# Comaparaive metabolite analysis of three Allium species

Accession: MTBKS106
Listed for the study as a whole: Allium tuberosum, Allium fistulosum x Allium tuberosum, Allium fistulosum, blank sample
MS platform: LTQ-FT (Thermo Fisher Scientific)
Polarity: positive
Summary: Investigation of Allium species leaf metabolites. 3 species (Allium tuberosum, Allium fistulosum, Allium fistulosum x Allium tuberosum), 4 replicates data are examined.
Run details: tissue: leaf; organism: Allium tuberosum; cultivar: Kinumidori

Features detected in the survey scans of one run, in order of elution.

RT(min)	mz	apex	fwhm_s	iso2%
9.21	224.012	2.4e4	16	-
9.21	287.980	1.5e4	35	-
9.33	195.088	2.7e4	16	-
9.33	582.207	1.6e4	115	-
9.36	235.180	1.1e5	51	-
9.36	609.289	4.6e4	19	-
9.42	224.012	2.5e4	31	-
9.54	381.035	1.6e4	84	-
9.54	224.013	1.4e4	5	-
9.56	249.206	3.9e4	21	-
9.56	182.985	1.5e4	47	-
9.59	609.259	2.6e4	52	-
9.59	198.185	1.6e4	44	-
9.65	628.194	1.4e4	52	-
9.68	540.612	2.4e4	49	-
9.68	610.294	1.5e4	151	-
9.74	198.185	1.5e4	23	-
9.79	609.289	4.0e4	26	-
9.82	294.264	2.4e4	19	-
9.88	195.088	2.8e4	7	-
9.88	810.875	2.0e4	92	-
9.94	224.012	1.8e4	31	-
9.97	249.207	3.7e4	9	-
9.97	266.232	2.6e4	33	-
9.97	810.373	2.3e4	97	-
10.00	609.260	2.6e4	33	-
10.00	469.353	2.2e4	45	-
10.00	274.007	1.4e4	78	-
10.03	294.264	2.3e4	21	-
10.08	182.985	1.4e4	24	-
10.11	811.417	9.8e4	125	-
10.11	1118.721	1.9e4	136	-
10.20	810.433	2.4e4	75	-
10.25	348.070	3.2e4	7	-
10.31	341.007	6.6e4	7	-
10.31	246.061	5.2e4	7	-
10.31	449.973	3.3e4	7	-
10.31	386.108	3.2e4	11	-
10.31	345.985	2.8e4	7	-
10.31	492.007	2.4e4	7	-
10.34	222.061	8.4e4	7	-
10.37	249.206	4.2e4	19	-
10.40	287.980	2.3e4	37	-
10.43	210.061	1.1e5	5	-
10.43	906.429	4.4e4	29	-
10.43	875.947	4.4e4	14	-
10.43	436.985	2.9e4	16	-
10.43	1067.974	2.5e4	13	-
10.43	376.042	1.9e4	21	-
10.43	521.034	1.5e4	14	-
10.46	630.000	9.4e4	13	-
10.46	409.019	4.6e4	18	-
10.46	796.076	4.2e4	7	-
10.46	234.061	4.1e4	11	-
10.46	438.986	3.2e4	13	-
10.46	822.028	2.8e4	11	-
10.46	619.057	2.6e4	14	-
10.46	508.035	2.5e4	9	-
10.46	193.034	2.4e4	14	-
10.46	1014.056	2.2e4	11	-
10.46	404.035	2.2e4	13	-
10.46	599.058	2.0e4	14	-
10.46	596.063	2.0e4	7	-
10.46	629.013	2.0e4	11	-
10.46	308.021	1.9e4	9	-
10.46	604.039	1.6e4	9	-
10.46	1103.702	1.4e4	29	-
10.49	604.049	7.5e4	11	-
10.49	1206.083	7.3e4	11	23
10.49	700.062	6.7e4	7	-
10.49	402.088	6.4e4	13	-
10.49	423.017	4.1e4	13	-
10.49	385.062	4.0e4	11	-
10.49	786.142	3.6e4	9	-
10.49	601.047	3.4e4	13	-
10.49	801.308	2.6e4	16	-
10.49	374.108	2.4e4	9	-
10.49	769.116	2.1e4	7	-
10.49	437.964	1.6e4	13	-
10.49	1002.443	1.5e4	18	-
10.49	1066.966	1.4e4	11	-
10.49	874.940	1.4e4	7	-
10.52	239.112	9.2e4	7	-
10.52	249.206	5.0e4	15	-
10.52	230.990	4.8e4	16	-
10.52	723.101	1.7e4	11	-
10.52	381.035	1.7e4	89	-
10.52	480.007	1.6e4	14	-
10.55	256.139	5.6e4	11	-
10.55	477.218	2.9e4	9	-
10.55	676.079	2.9e4	11	-
10.55	448.166	2.7e4	9	-
10.55	484.051	2.5e4	13	-
10.55	531.074	1.6e4	11	-
10.55	438.991	1.4e4	14	-
10.58	239.113	9.8e4	9	-
10.58	485.059	6.7e4	13	-
10.58	294.264	3.0e4	62	-
10.58	677.086	2.7e4	13	-
10.61	609.291	4.3e4	14	-
